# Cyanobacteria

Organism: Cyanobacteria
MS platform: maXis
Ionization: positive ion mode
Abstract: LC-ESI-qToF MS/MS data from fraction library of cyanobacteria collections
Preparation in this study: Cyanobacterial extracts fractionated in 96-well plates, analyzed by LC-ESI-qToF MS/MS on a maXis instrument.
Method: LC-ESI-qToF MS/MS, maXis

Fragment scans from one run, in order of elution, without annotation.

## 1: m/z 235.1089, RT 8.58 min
1. 215.1212=46
2. 213.9171=62
3. 209.1260=50
4. 201.1212=40
5. 200.1259=37
6. 195.0838=39
7. 194.1230=59
8. 193.1564=37
9. 192.1148=47
10. 188.0505=35
11. 170.0145=43
12. 159.0749=41
13. 157.0828=37
14. 153.0229=34
15. 138.0601=34
16. 135.0518=100
17. 131.0506=45
18. 122.0604=48
19. 116.9480=61
20. 112.0473=40
21. 106.0387=35
22. 105.0693=33

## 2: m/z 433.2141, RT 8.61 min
1. 388.2491=19
2. 387.2501=32
3. 377.2631=8
4. 367.2702=9
5. 366.2738=52
6. 365.2670=100
7. 365.2169=8
8. 363.1467=9
9. 356.2383=8
10. 355.2260=13
11. 347.2527=14
12. 308.1207=8
13. 263.1642=11
14. 238.1518=9
15. 236.1279=10
16. 235.1313=17
17. 234.1661=10
18. 226.9528=8
19. 222.0694=8
20. 209.0253=8
21. 194.1287=8
22. 156.0418=7

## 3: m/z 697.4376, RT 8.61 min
1. 651.3934=7
2. 531.3386=7
3. 526.2030=7
4. 367.2723=7
5. 366.2689=23
6. 365.2668=98
7. 362.2420=12
8. 361.2339=31
9. 357.2333=11
10. 356.2337=32
11. 355.2278=100
12. 347.2581=8
13. 320.8347=7
14. 310.7257=7
15. 285.2662=8
16. 275.0516=8
17. 263.1603=14
18. 243.9276=7
19. 235.1314=71
20. 223.1349=8
21. 220.9299=7
22. 107.9101=7

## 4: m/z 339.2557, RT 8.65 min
1. 337.2403=71
2. 300.0471=66
3. 294.0810=100
4. 287.9891=68
5. 281.1426=64
6. 279.2368=68
7. 269.1317=68
8. 235.1356=71
9. 199.0461=84
10. 185.1168=66
11. 184.0162=68
12. 167.0429=95
13. 161.9726=86
14. 135.1127=68
15. 133.1003=63
16. 122.0107=64

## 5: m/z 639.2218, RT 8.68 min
1. 637.4481=43
2. 637.3013=84
3. 566.2531=56
4. 565.2369=100
5. 561.2599=37
6. 539.2562=50
7. 538.2466=52
8. 537.2485=55
9. 522.2543=35
10. 521.2512=35
11. 504.2570=49
12. 503.2445=33
13. 494.2577=53
14. 493.2623=46
15. 466.2477=36
16. 465.2177=42
17. 452.2195=60
18. 414.2739=44
19. 347.2487=31
20. 294.9442=32
21. 229.1459=31
22. 226.9514=45

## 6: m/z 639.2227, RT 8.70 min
1. 637.3632=28
2. 637.2980=52
3. 622.2883=30
4. 621.2653=27
5. 566.2431=61
6. 565.2438=78
7. 539.2600=48
8. 538.2564=100
9. 537.2476=27
10. 526.2531=30
11. 521.2562=85
12. 503.2422=38
13. 494.2769=38
14. 477.2614=31
15. 467.2422=27
16. 466.2382=68
17. 465.2231=31
18. 451.2130=51
19. 422.2430=28
20. 407.2304=42
21. 365.2646=31
22. 226.9479=73

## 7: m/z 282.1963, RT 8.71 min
1. 280.2421=15
2. 275.3222=14
3. 244.2665=14
4. 242.2547=19
5. 241.1314=14
6. 239.9521=16
7. 220.0716=14
8. 211.1329=46
9. 211.0648=15
10. 209.0569=17
11. 206.1059=15
12. 204.0904=16
13. 202.1302=14
14. 200.8615=17
15. 184.0782=16
16. 160.1815=18
17. 149.1304=17
18. 135.1003=30
19. 134.0962=100
20. 99.8731=17
21. 91.0669=16
22. 87.0231=27

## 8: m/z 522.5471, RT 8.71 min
1. 520.3517=89
2. 519.3409=59
3. 500.3510=64
4. 498.4798=100
5. 489.3301=65
6. 484.3934=67
7. 471.7418=59
8. 468.0225=62
9. 411.2088=80
10. 385.2381=62
11. 348.2399=62
12. 320.9700=59
13. 320.1397=71
14. 271.3239=73
15. 267.1622=77
16. 249.1814=56
17. 241.0665=58
18. 227.0716=61
19. 226.9546=68
20. 218.9480=70
21. 187.1535=73
22. 156.8633=61

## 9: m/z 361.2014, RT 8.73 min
1. 359.2513=22
2. 351.2438=10
3. 347.2530=19
4. 346.1553=10
5. 326.7911=10
6. 324.8795=10
7. 309.2675=10
8. 289.1995=10
9. 286.3058=10
10. 265.2693=10
11. 263.1620=79
12. 262.1544=13
13. 236.1388=13
14. 235.1313=100
15. 226.9524=40
16. 223.1510=9
17. 211.0561=11
18. 180.1136=10
19. 177.1233=22
20. 149.0925=14
21. 121.8744=11
22. 121.0999=11

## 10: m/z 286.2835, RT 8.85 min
1. 284.2986=80
2. 269.3079=40
3. 268.2538=33
4. 262.1726=33
5. 256.3109=32
6. 252.1564=34
7. 245.1445=26
8. 243.1447=32
9. 225.1291=33
10. 220.9356=100
11. 210.9202=29
12. 195.1032=36
13. 191.1063=27
14. 177.1897=27
15. 165.1752=27
16. 148.0652=28
17. 145.1250=31
18. 144.0025=31
19. 142.1667=32
20. 142.0742=32
21. 99.1124=28
22. 47.0752=31

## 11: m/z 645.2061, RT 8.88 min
1. 643.4061=18
2. 641.4949=16
3. 628.2754=14
4. 627.2605=17
5. 607.4224=16
6. 582.2178=19
7. 581.2188=58
8. 556.2390=14
9. 555.2307=25
10. 539.2255=23
11. 538.2310=37
12. 537.2269=100
13. 519.2891=18
14. 515.6937=14
15. 511.2749=14
16. 509.2299=18
17. 329.1677=16
18. 328.1667=17
19. 311.1627=29
20. 302.2539=14
21. 279.1931=15
22. 249.1591=15

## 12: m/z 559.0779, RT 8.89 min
1. 557.4423=6
2. 557.3516=4
3. 541.4427=4
4. 490.1356=4
5. 476.3220=4
6. 338.2055=4
7. 315.1831=3
8. 314.7451=5
9. 313.1782=3
10. 311.1955=4
11. 303.2096=5
12. 302.2127=29
13. 301.2114=100
14. 299.2266=5
15. 285.7400=3
16. 283.2421=4
17. 249.1057=3
18. 224.1115=4
19. 201.0306=4
20. 188.0966=4
21. 179.1104=4
22. 176.8743=3
